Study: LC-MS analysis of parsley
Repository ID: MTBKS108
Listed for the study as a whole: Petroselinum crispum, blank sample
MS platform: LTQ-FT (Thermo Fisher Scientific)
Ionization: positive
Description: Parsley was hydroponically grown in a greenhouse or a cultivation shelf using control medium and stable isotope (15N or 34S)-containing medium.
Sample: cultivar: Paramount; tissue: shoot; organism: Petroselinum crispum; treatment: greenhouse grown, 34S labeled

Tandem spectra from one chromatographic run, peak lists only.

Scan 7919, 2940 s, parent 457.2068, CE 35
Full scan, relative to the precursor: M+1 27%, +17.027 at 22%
438.9571   100
304.9656   30
209.1263   20
191.2026   18
289.2233   13
306.9577   11
413.1028   10
421.1756   9
403.1756   8
425.3423   7
432.4438   6
288.1212   5
381.1432   5
369.7666   4

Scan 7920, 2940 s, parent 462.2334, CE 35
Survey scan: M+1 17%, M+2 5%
333.1553   100
276.9497   52
399.1927   46
231.0368   25
248.8844   17
150.9181   12
381.1776   11
444.0631   10
163.9016   9
446.1756   8
362.6961   8
434.4413   7
452.9220   7
433.3760   6

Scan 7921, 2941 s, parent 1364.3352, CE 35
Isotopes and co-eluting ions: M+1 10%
1187.4702   100
1214.3514   88

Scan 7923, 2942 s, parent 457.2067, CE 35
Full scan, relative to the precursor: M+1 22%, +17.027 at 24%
439.0509   100
191.0101   29
305.1762   20
209.0460   19
413.1438   15
420.8577   11
287.1102   8
428.0187   6
402.9250   5
285.2152   3

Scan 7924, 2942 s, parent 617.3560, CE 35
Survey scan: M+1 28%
599.3766   100
302.0143   51
573.3047   33
539.3270   24
589.1212   20
571.4326   19
580.9355   19
243.2159   18
555.5301   17
587.0195   16
569.3583   16
372.3011   13
544.3964   12
317.0873   12

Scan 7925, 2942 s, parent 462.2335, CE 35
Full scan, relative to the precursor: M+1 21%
333.0039   100
399.0625   72
444.1993   66
276.9594   44
310.3295   14
265.1124   13
390.7600   12
371.0769   11
418.3635   10
249.1217   10
190.9716   9
381.3167   9
163.8978   9
417.2159   9

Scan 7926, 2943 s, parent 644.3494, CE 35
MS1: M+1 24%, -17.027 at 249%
592.3187   100
626.1641   96
274.0453   84
568.2440   79
220.8319   57
286.2480   57
516.2490   49
315.0223   48
582.2214   41
585.3784   41
558.0388   37

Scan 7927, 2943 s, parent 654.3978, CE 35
619.1607   100
522.1699   81
272.0284   75
271.0103   49
273.1192   48
274.1379   30
521.0976   28
618.3206   20
520.2068   14
234.9922   11
193.1602   10
410.9198   8
191.2142   7
236.9766   7

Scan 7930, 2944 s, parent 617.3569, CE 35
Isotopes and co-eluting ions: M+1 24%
599.2035   100
485.1128   46
600.1808   44
191.1244   30
509.1114   28
526.4279   25
461.0840   24
581.3372   16
527.2585   16
181.1255   15
574.2369   15
490.3422   14
569.4246   14
444.1678   13

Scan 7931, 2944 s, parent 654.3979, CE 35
619.0266   100
272.0443   67
522.2336   43
521.4307   39
273.1660   35
271.0844   32
274.1793   22
520.2102   11
640.2294   10
280.9106   9
413.0635   8
191.8810   7
369.3737   7
568.2542   7

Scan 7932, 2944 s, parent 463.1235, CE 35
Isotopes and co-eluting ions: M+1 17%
301.0685   100

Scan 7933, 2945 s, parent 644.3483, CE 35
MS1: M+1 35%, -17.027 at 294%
425.1707   100
591.5665   97
626.3115   83
332.3992   69
297.1308   60
608.2881   46
512.2882   36
310.2317   32
255.9486   23
617.5469   23
252.8991   21
330.2016   18
513.2656   16

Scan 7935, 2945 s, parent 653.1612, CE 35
617.0875   100
271.0750   49
272.1259   40
520.1393   38
235.0343   21
616.4657   17
521.2418   16
190.9538   14
279.0726   14
322.8308   11
519.0962   9
367.0743   9
410.9002   8
499.0194   8

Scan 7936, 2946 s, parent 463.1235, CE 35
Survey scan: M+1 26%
301.0704   100

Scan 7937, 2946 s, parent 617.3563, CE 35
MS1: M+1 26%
600.2845   100
574.6607   52
557.2566   48
586.2512   25
572.4340   24
560.4872   23
408.9559   23
441.0494   23
451.2582   22
190.0585   20
603.5053   14

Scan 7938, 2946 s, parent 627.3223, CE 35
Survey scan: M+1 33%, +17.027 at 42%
619.0579   100
415.4986   97
610.2330   97
466.5419   87
373.3893   54
596.2973   53
584.1299   50
527.1397   45
364.3141   35
297.0980   34
585.2825   34
493.3511   27

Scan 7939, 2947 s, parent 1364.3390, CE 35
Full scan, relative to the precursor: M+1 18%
757.3358   100
1252.4463   92
1319.8281   67
1345.6244   49

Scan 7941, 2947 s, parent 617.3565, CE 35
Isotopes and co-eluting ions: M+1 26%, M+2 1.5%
600.2548   100
408.7589   20
451.2325   17
242.0409   16
299.0581   15
235.1248   13
191.7707   12
235.8433   11
412.1774   10
198.9850   10
558.5397   10
350.1791   9
534.4722   8
470.3080   7

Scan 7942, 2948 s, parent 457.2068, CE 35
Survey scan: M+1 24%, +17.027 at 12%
439.9406   100
422.1448   23
190.8681   22
412.2961   16
210.0089   14
333.3427   10
303.0255   9
268.2636   9
289.2111   5
367.4086   4
397.2555   4
414.3375   4
144.8884   3
159.1266   3

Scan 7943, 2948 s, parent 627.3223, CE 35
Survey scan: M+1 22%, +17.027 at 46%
611.1066   100
490.1055   94
610.3614   54
320.9407   49
579.5341   43
497.3746   35
513.3245   35
600.4554   35
583.4152   33
515.4193   19

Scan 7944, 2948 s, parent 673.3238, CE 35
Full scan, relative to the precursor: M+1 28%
537.3186   100
641.4206   65
655.1620   34
497.4330   21
403.0407   17
538.2537   16
489.5107   14
630.3351   14
292.9015   13
467.2007   13
637.2899   12
508.3468   9
295.3179   8
629.4484   8

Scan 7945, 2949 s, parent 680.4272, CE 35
301.1053   100
286.0231   19
549.2652   14
258.3231   12
662.0314   10
421.4431   8
468.9752   8
648.5527   7
433.4375   7
463.0464   5
505.0381   5
409.1901   4

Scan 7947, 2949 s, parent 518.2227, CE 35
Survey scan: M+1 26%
500.4271   100
151.1776   37
286.2372   37
436.3399   32
454.8621   32
270.8549   29
245.2860   28
368.2897   23
503.4474   20
453.3749   20
474.2490   17
249.9716   16
306.0822   16

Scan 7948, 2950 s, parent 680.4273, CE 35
301.0542   100
549.2072   64
595.0894   13
463.0573   13
594.3397   10
258.1737   9
432.3746   6
433.2117   6
637.1082   4
299.9306   4
343.0095   4

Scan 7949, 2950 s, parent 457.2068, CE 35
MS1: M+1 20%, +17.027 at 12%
440.2288   100
319.0969   34
422.1388   22
431.3736   18
172.1087   13
256.2610   11
305.2368   11
439.1516   10
206.9600   9
415.1694   8
343.3241   8
191.1160   8
276.1310   8
414.3519   7

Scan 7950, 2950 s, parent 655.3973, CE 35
620.1703   100
619.3975   24
370.0428   13
522.0999   13
523.1489   12
272.1385   9
280.9871   8
235.0520   8
273.1703   8
456.1309   7
237.1744   7
236.0965   6
325.6857   6
368.9219   5

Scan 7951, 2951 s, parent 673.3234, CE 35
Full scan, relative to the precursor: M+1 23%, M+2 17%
537.4025   100
655.3869   41
540.5402   31
235.1006   27
493.4550   23
645.2606   22
384.9256   22
538.5414   21
641.4254   17
303.2630   13
497.3879   10
268.3329   10
399.3477   9
437.4104   9

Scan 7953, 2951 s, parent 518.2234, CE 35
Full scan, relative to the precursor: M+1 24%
458.2045   100
342.9101   95
284.8575   94
475.3417   83
410.2715   70
187.2057   63
252.0252   45
482.7671   43
326.1559   42
350.1235   37
363.3213   35
346.3051   31
205.8813   30
500.4885   24

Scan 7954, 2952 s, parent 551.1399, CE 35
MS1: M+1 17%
303.2137   100
302.1562   56
301.0653   47
533.1497   25
465.0555   23
464.1085   10
515.2153   6
532.4760   6
411.0659   5
345.1313   5
327.2039   4
506.8879   3
463.2066   3

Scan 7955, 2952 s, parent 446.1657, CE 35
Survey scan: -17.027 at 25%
428.2574   100
205.0284   74
393.3331   49
289.0655   34
266.2661   32
144.1728   30
379.9998   30
311.1192   26
418.3633   21
180.9976   20
417.4582   20
386.1222   15
192.9707   15
375.2332   14

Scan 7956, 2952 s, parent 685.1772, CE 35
303.0795   100
553.2326   73
302.0377   73
301.0902   62
304.1632   51
552.2599   46
551.3203   41
305.2212   21
599.1269   17
288.1039   10
550.1919   7
509.1501   7
465.1827   7
286.1131   7

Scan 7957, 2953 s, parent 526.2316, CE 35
508.3552   100
498.3387   25
331.2779   11
464.4095   11
482.0660   11
395.1108   9
311.0892   9
458.9305   8
510.9140   7
494.4395   7
509.2462   6
476.7567   5
450.3183   4
265.2775   4

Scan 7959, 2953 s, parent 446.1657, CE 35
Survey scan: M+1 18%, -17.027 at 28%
204.9973   100
247.0520   72
392.9765   66
181.0648   62
289.0533   54
375.0420   29
428.9864   20
271.1466   17
266.0559   9
230.7849   9
153.0418   9
428.2296   8
392.3397   8
188.9351   8

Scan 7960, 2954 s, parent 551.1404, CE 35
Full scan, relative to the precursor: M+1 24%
303.0734   100
301.1925   59
302.1107   49
533.0737   22
465.1805   11
345.1136   9
515.0594   9
464.2400   8
497.1553   5
463.1747   5
327.1013   4
411.1855   4

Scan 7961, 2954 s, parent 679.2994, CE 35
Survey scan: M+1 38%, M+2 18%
647.4136   100
464.3334   19
661.4626   17
629.3277   12
602.8293   10
490.2816   9
611.5675   9
586.9975   7
664.9706   6
514.5380   5
652.2049   5
631.0108   4

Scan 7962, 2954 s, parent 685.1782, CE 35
303.0758   100
553.1741   83
302.0818   70
301.0980   49
552.1096   36
304.1430   35
305.2728   26
551.0896   25
599.0729   15
286.0583   11
550.1926   9
464.8421   7
288.1107   6
287.0812   5

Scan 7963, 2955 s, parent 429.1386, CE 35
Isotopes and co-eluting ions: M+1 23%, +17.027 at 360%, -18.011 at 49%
410.8077   100
402.2246   97
311.1743   95
366.8172   59
248.8852   58
401.4855   56
338.9669   53
230.9109   44
419.7622   38
385.0877   38
148.8774   36
180.8920   33
411.4373   33
158.8147   26

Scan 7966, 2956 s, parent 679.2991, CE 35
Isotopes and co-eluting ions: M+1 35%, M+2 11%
647.2062   100
522.2054   45
643.3939   38
490.3430   33
661.1287   22
629.2762   22
611.0427   21
369.3638   20
508.0329   19
618.7982   18
525.0906   15
401.3641   14
607.3077   13
299.0414   12

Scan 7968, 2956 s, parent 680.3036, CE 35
518.4296   100
522.9413   66
620.2055   58
643.9993   38
549.6516   38
214.1483   26
604.4661   26

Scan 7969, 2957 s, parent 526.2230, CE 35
508.2607   100
490.1994   21
482.2557   12
275.1948   10
492.4993   8
467.9821   8
412.2179   8
466.5011   7
259.2726   6
413.3027   6
301.1501   5
346.8657   4
510.3145   4
403.3491   4

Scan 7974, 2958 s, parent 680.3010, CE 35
523.3177   100
644.3806   58
604.6495   44
268.8433   35
518.3991   32
472.0378   27

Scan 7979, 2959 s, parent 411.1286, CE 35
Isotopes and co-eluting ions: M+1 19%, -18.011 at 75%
261.1021   100
177.1356   9
401.7754   9
219.1601   8
367.2321   7
393.3726   7
327.3284   7
369.2527   6
325.2957   5
259.2306   4
370.3863   4
287.2512   3

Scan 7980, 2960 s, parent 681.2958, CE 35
301.0716   100
549.1115   47
286.0369   9
595.1620   6
463.0531   5

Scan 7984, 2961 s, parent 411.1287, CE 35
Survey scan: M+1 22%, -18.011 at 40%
260.9640   100
393.1745   25
369.0522   19
287.2745   18
341.1715   12
396.1397   10
353.2649   6
383.3185   5
350.2805   4
302.8686   4
326.9371   3
232.1255   3

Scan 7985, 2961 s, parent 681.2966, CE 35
301.1219   100
549.1283   49
286.1016   10
595.1028   7
463.0499   3
505.1180   3

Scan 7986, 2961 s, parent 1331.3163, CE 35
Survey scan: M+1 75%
649.5626   100

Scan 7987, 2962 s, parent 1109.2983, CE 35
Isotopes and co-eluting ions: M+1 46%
1009.9478   100
695.3126   90
866.3318   53
800.0960   52
442.7109   38

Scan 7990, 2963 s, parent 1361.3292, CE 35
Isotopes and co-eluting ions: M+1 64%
589.3206   100
1013.5857   93

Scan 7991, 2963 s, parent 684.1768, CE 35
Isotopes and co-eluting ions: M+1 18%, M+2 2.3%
302.0783   100
552.1926   79
301.1758   77
303.1425   62
551.2595   44
304.1996   39
550.1378   27
598.1195   15
287.1833   12
288.1397   7
286.0895   7
466.1478   5
597.3190   5
465.2069   4

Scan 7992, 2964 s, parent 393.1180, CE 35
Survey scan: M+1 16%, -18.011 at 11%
289.1357   100
270.9871   36
375.1219   34
243.1332   18
307.1742   11
333.0496   9
217.1214   7
246.9579   6
349.2103   5
385.3811   4
253.0053   4
336.1534   4
379.3982   3
376.3995   3

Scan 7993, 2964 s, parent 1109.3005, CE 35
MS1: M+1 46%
893.7168   100

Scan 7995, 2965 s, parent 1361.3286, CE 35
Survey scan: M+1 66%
633.1533   100

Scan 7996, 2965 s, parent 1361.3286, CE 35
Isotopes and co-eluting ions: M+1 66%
1185.5558   100

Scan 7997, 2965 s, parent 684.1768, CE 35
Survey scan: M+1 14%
302.1331   100
552.1088   82
301.1325   75
303.1523   72
304.1856   43
551.2479   36
550.1796   18
598.1370   14
287.0573   10
288.0345   8
286.1661   7
549.3134   7
597.1528   6
466.1320   5

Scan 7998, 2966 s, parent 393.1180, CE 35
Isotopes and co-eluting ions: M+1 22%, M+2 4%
289.1610   100
375.0944   32
271.1590   31
243.1379   11
217.1411   8
307.2155   6
351.1207   6
345.3963   4
365.4313   4

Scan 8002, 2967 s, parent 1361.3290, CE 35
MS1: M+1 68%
1317.9702   100
550.0623   96
546.1405   80
699.2997   76
682.1471   63

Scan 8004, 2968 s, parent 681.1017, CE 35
301.1085   100
549.0615   46
648.2244   11
286.0481   10
595.0440   5
463.0971   5
505.1237   3

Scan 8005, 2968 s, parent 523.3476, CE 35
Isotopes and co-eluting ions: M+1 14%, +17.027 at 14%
491.1968   100
505.2733   99
343.1591   14
374.0883   14
479.3250   12
361.2202   12
468.4703   11
275.1078   10
460.4841   9
369.1514   9
345.6620   8
452.1503   8
400.2293   7
444.2316   7

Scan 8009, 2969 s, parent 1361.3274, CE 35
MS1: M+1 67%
1318.2256   100
1319.7069   37
1127.2222   35

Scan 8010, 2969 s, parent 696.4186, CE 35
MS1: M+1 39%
661.0439   100
234.9478   24
279.0572   17
367.0004   15
660.4276   13
322.9667   12
410.9982   11
454.9698   8
543.1223   7
498.9681   4

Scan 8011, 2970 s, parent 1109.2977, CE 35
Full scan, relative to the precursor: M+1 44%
1092.8352   100
990.6125   23
499.4305   16
704.3851   16

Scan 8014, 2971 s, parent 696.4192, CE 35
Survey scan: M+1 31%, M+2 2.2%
661.0220   100
234.9761   29
279.0060   20
366.8871   16
410.9075   15
322.9144   11
543.0093   10
660.2633   9
455.0814   8
499.0445   6
678.3826   5
618.9621   5
320.9539   3
575.0148   3

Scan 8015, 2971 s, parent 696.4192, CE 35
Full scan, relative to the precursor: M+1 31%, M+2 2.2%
661.0489   100
234.9445   17
279.0222   11
662.1877   11
322.9410   11
410.9766   9
367.1176   9
660.2988   9
454.9207   8
317.1828   8
543.0643   6
618.9628   3

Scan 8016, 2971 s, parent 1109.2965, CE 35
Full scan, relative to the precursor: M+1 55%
948.3872   100
786.8408   83
1092.3746   55
912.2043   43
934.5814   40
956.5564   32
796.7939   32
893.1566   22
776.3645   22

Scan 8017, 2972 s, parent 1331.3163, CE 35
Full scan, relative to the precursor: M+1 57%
1169.2485   100

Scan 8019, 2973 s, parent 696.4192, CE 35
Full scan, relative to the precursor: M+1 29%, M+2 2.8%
661.0595   100
234.9318   26
662.0897   22
278.8975   22
322.8896   14
366.9500   14
660.4225   13
410.9785   11
543.0833   8
454.9636   8
498.8849   7
317.1279   6

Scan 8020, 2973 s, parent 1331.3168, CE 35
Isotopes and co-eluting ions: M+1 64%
750.1592   100

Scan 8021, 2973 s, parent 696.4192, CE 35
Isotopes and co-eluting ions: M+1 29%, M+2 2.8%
663.0978   100
662.1926   46
682.2114   20
234.9237   14
237.0148   12
279.0990   12
235.9892   9
281.0750   8
366.8726   8
323.1363   7
317.1549   7
368.0628   7
318.0934   6
620.7302   6

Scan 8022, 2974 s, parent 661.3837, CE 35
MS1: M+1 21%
629.1392   100
642.8268   36
634.5097   18
522.1463   18
417.1661   16
464.2375   15
576.7081   11
319.3036   9
437.3871   9
611.0102   8
479.1836   7
331.0654   7
481.3052   6
359.2137   6

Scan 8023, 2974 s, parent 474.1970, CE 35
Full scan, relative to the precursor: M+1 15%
456.2420   100
258.8901   11
181.0579   10
457.3690   9
459.0557   9
446.0154   7
415.3317   7
310.7354   6
445.2505   6
372.2502   5
442.2608   5
430.2278   5
438.4125   4
205.0164   4

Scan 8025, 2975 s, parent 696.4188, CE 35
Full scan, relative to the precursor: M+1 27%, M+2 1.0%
662.8878   100
682.3992   12
234.8791   8
237.0241   7
235.9479   6
280.9420   5
278.9622   5
367.0033   5
280.0689   5
413.0977   5
661.3264   4
369.0408   4
410.7842   4
322.9230   4

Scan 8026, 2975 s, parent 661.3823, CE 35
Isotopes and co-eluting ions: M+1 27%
629.2979   100
643.5306   35
359.1981   33
633.6157   24
647.2711   24
625.3148   19
379.0261   15
490.3187   14
631.3307   13
615.3458   12
449.0904   12
521.5137   11
496.1670   9
210.9843   9

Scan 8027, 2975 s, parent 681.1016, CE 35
301.1104   100
549.0859   49
648.2278   10
286.0256   9
595.0241   4
433.1301   4
463.1819   3

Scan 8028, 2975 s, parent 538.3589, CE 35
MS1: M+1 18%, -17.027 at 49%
290.1694   100
521.3926   83
494.1358   62
374.1477   57
414.1882   47
506.3612   46
495.1489   45
358.3705   42
317.8635   38
509.1532   27
511.5793   23
492.3088   21
186.1275   14

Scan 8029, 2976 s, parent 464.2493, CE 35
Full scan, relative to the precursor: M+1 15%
446.2976   100
315.1550   78
302.1948   59
311.2005   58
299.2965   27
301.0258   23
266.9890   22
445.5185   14
436.2155   14
418.2437   12
420.2555   12
285.3054   11
313.3835   9
295.0975   7

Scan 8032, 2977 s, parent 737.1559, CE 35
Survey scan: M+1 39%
271.0598   100
519.1063   59
651.0820   18
489.1338   8
433.0114   4
719.2653   4
501.1349   3
475.0283   3
693.0687   3

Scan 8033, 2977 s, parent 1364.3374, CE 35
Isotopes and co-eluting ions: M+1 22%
1319.8585   100
1087.8737   95
1314.6995   64
588.4773   51
1202.2755   51
969.1394   48
910.0701   30
1040.1700   27
506.4725   25

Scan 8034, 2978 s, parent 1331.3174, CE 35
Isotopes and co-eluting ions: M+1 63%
1288.6482   100
814.9786   87

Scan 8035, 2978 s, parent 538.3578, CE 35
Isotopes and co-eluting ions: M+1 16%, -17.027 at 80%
506.1411   100
521.3356   69
450.3651   60
290.1309   54
510.9816   46
442.8361   44
520.4250   33
494.3076   20
510.3624   19
478.1946   18
466.2700   17
480.2397   16
165.8635   16
414.3732   16

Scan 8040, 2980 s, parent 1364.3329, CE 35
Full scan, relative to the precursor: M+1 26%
1017.7186   100
1328.2104   80
847.4529   61

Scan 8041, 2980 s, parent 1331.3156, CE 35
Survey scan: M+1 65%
615.2554   100
1025.4806   92
430.3328   83
581.1086   49
696.6840   40

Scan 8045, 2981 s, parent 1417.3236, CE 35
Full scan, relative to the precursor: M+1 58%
777.2098   100
589.5515   73
966.2274   53

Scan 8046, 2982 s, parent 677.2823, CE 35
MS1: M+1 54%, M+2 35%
659.2399   100
645.1476   60
527.1264   49
649.9556   27
555.4711   26
630.2311   21
239.0877   21
361.1874   21
660.2425   19
238.2044   14
587.5311   12

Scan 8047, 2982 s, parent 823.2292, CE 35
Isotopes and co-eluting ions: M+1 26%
519.0876   100
805.1068   51
271.1021   48
433.1226   6
791.3039   6
575.4153   6
557.4751   5
661.2322   4
631.3468   4

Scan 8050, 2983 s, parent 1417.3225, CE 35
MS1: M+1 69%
1284.5396   100
1387.6941   86

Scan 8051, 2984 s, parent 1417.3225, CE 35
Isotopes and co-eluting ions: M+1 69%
1124.3833   100
947.6357   59
1380.9319   34

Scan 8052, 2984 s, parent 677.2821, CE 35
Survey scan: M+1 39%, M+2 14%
659.1951   100
611.4886   97
649.4973   88
539.3914   54
632.6650   50
627.1929   35
251.2946   27

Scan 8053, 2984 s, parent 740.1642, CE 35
271.0468   100
272.0405   89
273.0629   60
521.1149   54
522.1061   51
520.2009   46
274.2146   23
519.1505   20
654.0787   20
653.1496   10
722.1569   9
652.4130   8
434.0679   6
490.1496   6

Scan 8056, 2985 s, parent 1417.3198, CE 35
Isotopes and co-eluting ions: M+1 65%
1337.2281   100
1328.3398   54
1147.5981   35
875.4164   26

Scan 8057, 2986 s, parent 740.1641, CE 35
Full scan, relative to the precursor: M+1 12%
271.1110   100
272.0515   88
522.1827   56
521.0557   53
273.0438   51
520.0840   33
274.1844   23
654.1678   20
519.1693   16
653.1455   15
722.1137   9
491.1101   5
721.3199   4
492.2490   4

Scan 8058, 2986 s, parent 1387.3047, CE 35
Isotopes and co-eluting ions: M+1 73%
1051.2023   100
1206.4447   68
1255.0134   65
534.5905   53
